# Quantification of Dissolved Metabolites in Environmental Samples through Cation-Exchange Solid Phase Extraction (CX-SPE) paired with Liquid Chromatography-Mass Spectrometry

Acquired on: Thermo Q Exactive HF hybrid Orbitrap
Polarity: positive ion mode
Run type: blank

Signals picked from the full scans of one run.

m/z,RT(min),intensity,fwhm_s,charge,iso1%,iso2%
84.045,5.82,3.3e4,9,-,-,-
164.118,5.82,3.3e4,12,-,-,-
202.108,5.82,3.3e4,14,-,-,-
161.096,5.82,3.3e4,272,-,-,-
229.199,5.82,3.2e4,157,-,-,-
148.112,5.82,3.2e4,39,-,-,-
109.102,5.82,3.2e4,33,-,-,-
410.183,5.82,3.0e4,23,-,-,-
540.535,5.82,2.9e4,73,-,-,-
439.211,5.82,2.8e4,16,-,-,-
220.133,5.82,2.7e4,298,-,-,-
156.102,5.82,2.6e4,57,-,-,-
281.150,5.82,2.6e4,5,-,-,-
246.134,5.82,2.4e4,63,-,-,-
312.041,5.82,2.4e4,44,-,-,-
198.113,5.82,2.3e4,15,-,-,-
190.098,5.82,2.3e4,7,-,-,-
141.114,5.82,2.3e4,25,-,-,-
121.076,5.82,2.2e4,6,-,-,-
411.261,5.82,2.2e4,44,-,-,-
143.078,5.82,2.2e4,23,-,-,-
410.375,5.82,2.2e4,5,-,-,-
191.129,5.82,2.2e4,7,-,-,-
288.144,5.82,2.1e4,21,-,-,-
388.197,5.82,2.1e4,21,-,-,-
158.118,5.82,2.1e4,40,-,-,-
182.190,5.82,1.9e4,8,-,-,-
96.056,5.83,6.2e4,25,-,-,-
126.078,5.83,3.8e4,24,-,-,-
145.076,5.83,2.4e4,149,-,-,-
86.097,5.83,2.3e4,40,-,-,-
82.053,5.83,1.6e4,17,-,-,-
112.062,5.85,5.8e4,16,-,-,-
120.056,5.85,4.4e4,16,-,-,-
120.081,5.85,3.2e4,23,-,-,-
314.180,5.85,2.7e4,63,-,-,-
144.081,5.85,2.5e4,18,-,-,-
138.055,5.85,2.0e4,8,-,-,-
182.118,5.85,1.6e4,11,-,-,-
219.047,5.87,2.3e4,8,-,-,-
106.066,5.87,2.2e4,17,-,-,-
257.165,5.87,1.8e4,8,-,-,-
150.091,5.87,1.6e4,28,-,-,-
228.215,5.87,1.6e4,11,-,-,-
156.139,5.87,1.6e4,18,-,-,-
170.097,5.87,1.4e4,7,-,-,-
126.086,5.88,3.1e4,160,-,-,-
195.113,5.88,1.9e4,48,-,-,-
163.123,5.88,1.7e4,8,-,-,-
286.202,5.88,1.6e4,7,-,-,-
159.031,5.90,2.1e4,10,-,-,-
436.343,5.90,1.8e4,8,-,-,-
225.123,5.90,1.6e4,11,-,-,-
717.127,5.91,2.3e4,43,-,-,-
127.050,5.91,2.0e4,6,-,-,-
100.040,5.91,1.5e4,7,-,-,-
119.086,5.91,1.5e4,7,-,-,-
412.993,5.91,1.3e4,8,-,-,-
461.139,5.93,2.0e4,18,-,-,-
134.097,5.93,2.0e4,13,-,-,-
212.258,5.93,1.9e4,11,-,-,-
258.243,5.93,1.8e4,20,-,-,-
315.159,5.93,1.7e4,5,-,-,-
211.169,5.93,1.6e4,13,-,-,-
89.060,5.93,1.6e4,9,-,-,-
115.095,5.93,1.5e4,10,-,-,-
302.244,5.94,4.6e4,209,-,-,-
70.041,5.94,2.3e4,18,-,-,-
95.050,5.94,2.2e4,49,-,-,-
108.081,5.94,2.1e4,51,-,-,-
283.166,5.94,1.9e4,13,-,-,-
259.166,5.94,1.7e4,10,-,-,-
310.311,5.94,1.6e4,17,-,-,-
353.207,5.98,3.5e4,129,-,-,-
143.084,5.99,8.6e4,12,-,-,-
97.084,5.99,7.4e4,26,-,-,-
113.046,5.99,1.5e4,9,-,-,-
230.118,5.99,1.4e4,13,-,-,-
170.027,6.01,2.2e4,24,-,-,-
140.959,6.01,1.8e4,11,-,-,-
355.103,6.01,1.7e4,18,-,-,-
98.091,6.02,2.4e4,24,-,-,-
383.134,6.02,1.8e4,22,-,-,-
182.191,6.02,1.6e4,9,-,-,-
241.004,6.02,1.3e4,18,-,-,-
331.202,6.04,2.4e4,49,-,-,-
97.051,6.04,2.0e4,8,-,-,-
370.234,6.04,1.8e4,17,-,-,-
170.129,6.04,1.5e4,8,-,-,-
140.071,6.04,1.5e4,7,-,-,-
398.265,6.04,1.5e4,13,-,-,-
182.118,6.04,1.4e4,7,-,-,-
170.154,6.04,1.4e4,8,-,-,-
250.144,6.05,3.2e4,29,-,-,-
313.144,6.05,3.0e4,211,-,-,-
244.134,6.05,2.9e4,255,-,-,-
256.264,6.05,2.3e4,107,-,-,-
128.071,6.05,2.1e4,11,-,-,-
261.160,6.05,2.1e4,7,-,-,-
352.322,6.05,2.0e4,11,-,-,-
127.050,6.05,2.0e4,32,-,-,-
255.207,6.05,1.9e4,18,-,-,-
135.067,6.05,1.9e4,8,-,-,-
403.234,6.05,1.8e4,8,-,-,-
152.071,6.05,1.7e4,9,-,-,-
119.061,6.05,1.7e4,8,-,-,-
398.994,6.05,1.6e4,8,-,-,-
204.125,6.05,1.5e4,13,-,-,-
286.201,6.05,1.4e4,11,-,-,-
200.134,6.07,9.6e4,24,-,-,-
154.086,6.07,2.8e4,269,-,-,-
140.068,6.07,2.1e4,11,-,-,-
135.044,6.07,1.8e4,13,-,-,-
185.129,6.07,1.8e4,9,-,-,-
369.101,6.07,1.7e4,10,-,-,-
304.176,6.09,1.4e4,27,-,-,-
159.031,6.10,1.7e4,10,-,-,-
216.124,6.12,2.4e4,42,-,-,-
234.185,6.12,2.2e4,100,-,-,-
210.185,6.12,2.1e4,42,-,-,-
240.233,6.12,2.0e4,8,-,-,-
422.203,6.12,2.0e4,5,-,-,-
358.234,6.12,1.9e4,24,-,-,-
708.511,6.12,1.7e4,5,-,-,-
88.022,6.12,1.6e4,8,-,-,-
352.260,6.12,1.5e4,7,-,-,-
198.112,6.12,1.5e4,10,-,-,-
439.211,6.13,2.0e4,9,-,-,-
208.170,6.15,3.2e4,84,-,-,-
137.082,6.15,2.2e4,13,-,-,-
165.139,6.15,1.7e4,25,-,-,-
94.046,6.15,1.6e4,12,-,-,-
138.055,6.15,1.6e4,14,-,-,-
371.327,6.16,2.2e4,37,-,-,-
354.337,6.16,1.7e4,7,-,-,-
291.273,6.16,1.6e4,7,-,-,-
136.076,6.18,2.0e4,41,-,-,-
111.075,6.18,1.9e4,10,-,-,-
297.192,6.18,1.8e4,5,-,-,-
319.055,6.18,1.8e4,23,-,-,-
315.158,6.18,1.8e4,8,-,-,-
212.165,6.20,1.8e4,9,-,-,-
140.107,6.21,1.9e4,41,-,-,-
111.081,6.21,1.5e4,12,-,-,-
308.197,6.21,1.5e4,7,-,-,-
119.086,6.21,1.4e4,8,-,-,-
222.113,6.23,3.9e4,24,-,-,-
126.077,6.23,3.3e4,9,-,-,-
121.029,6.23,3.0e4,35,-,-,-
493.327,6.23,2.3e4,7,-,-,-
220.170,6.23,1.7e4,12,-,-,-
210.113,6.24,7.9e4,40,-,-,-
109.102,6.24,2.1e4,32,-,-,-
466.991,6.24,1.9e4,4,-,-,-
82.049,6.24,1.8e4,16,-,-,-
105.034,6.24,1.8e4,22,-,-,-
211.169,6.24,1.7e4,18,-,-,-
135.092,6.24,1.4e4,11,-,-,-
190.098,6.26,2.0e4,26,-,-,-
383.134,6.26,1.5e4,7,-,-,-
151.033,6.27,2.7e4,204,-,-,-
416.215,6.27,2.0e4,12,-,-,-
124.040,6.27,1.9e4,23,-,-,-
135.067,6.27,1.9e4,9,-,-,-
344.228,6.27,1.6e4,32,-,-,-
283.165,6.27,1.5e4,5,-,-,-
100.040,6.27,1.3e4,9,-,-,-
297.160,6.29,3.8e4,265,-,-,-
137.082,6.29,2.6e4,13,-,-,-
140.071,6.29,2.1e4,9,-,-,-
177.114,6.29,2.1e4,44,-,-,-
164.118,6.29,1.6e4,17,-,-,-
182.118,6.29,1.6e4,12,-,-,-
82.066,6.29,1.5e4,10,-,-,-
67.030,6.32,1.9e4,25,-,-,-
167.118,6.32,1.7e4,12,-,-,-
141.113,6.32,1.5e4,16,-,-,-
132.056,6.32,1.4e4,6,-,-,-
352.047,6.34,1.9e4,21,-,-,-
212.165,6.34,1.8e4,8,-,-,-
243.134,6.34,1.6e4,9,-,-,-
195.027,6.35,8.9e4,26,-,-,-
226.108,6.35,2.6e4,67,-,-,-
218.211,6.35,2.0e4,26,-,-,-
217.089,6.35,1.8e4,16,-,-,-
94.046,6.35,1.7e4,6,-,-,-
215.088,6.35,1.5e4,12,-,-,-
230.118,6.35,1.5e4,18,-,-,-
126.078,6.38,4.1e4,11,-,-,-
166.086,6.38,2.4e4,109,-,-,-
127.062,6.38,1.7e4,26,-,-,-
105.070,6.38,1.4e4,11,-,-,-
340.123,6.40,2.5e4,31,-,-,-
179.064,6.40,2.2e4,51,-,-,-
131.082,6.40,2.0e4,20,-,-,-
255.207,6.40,1.8e4,12,-,-,-
398.125,6.42,3.5e4,45,-,-,-
198.149,6.42,2.6e4,414,-,-,-
371.229,6.42,2.3e4,47,-,-,-
212.901,6.42,2.2e4,40,-,-,-
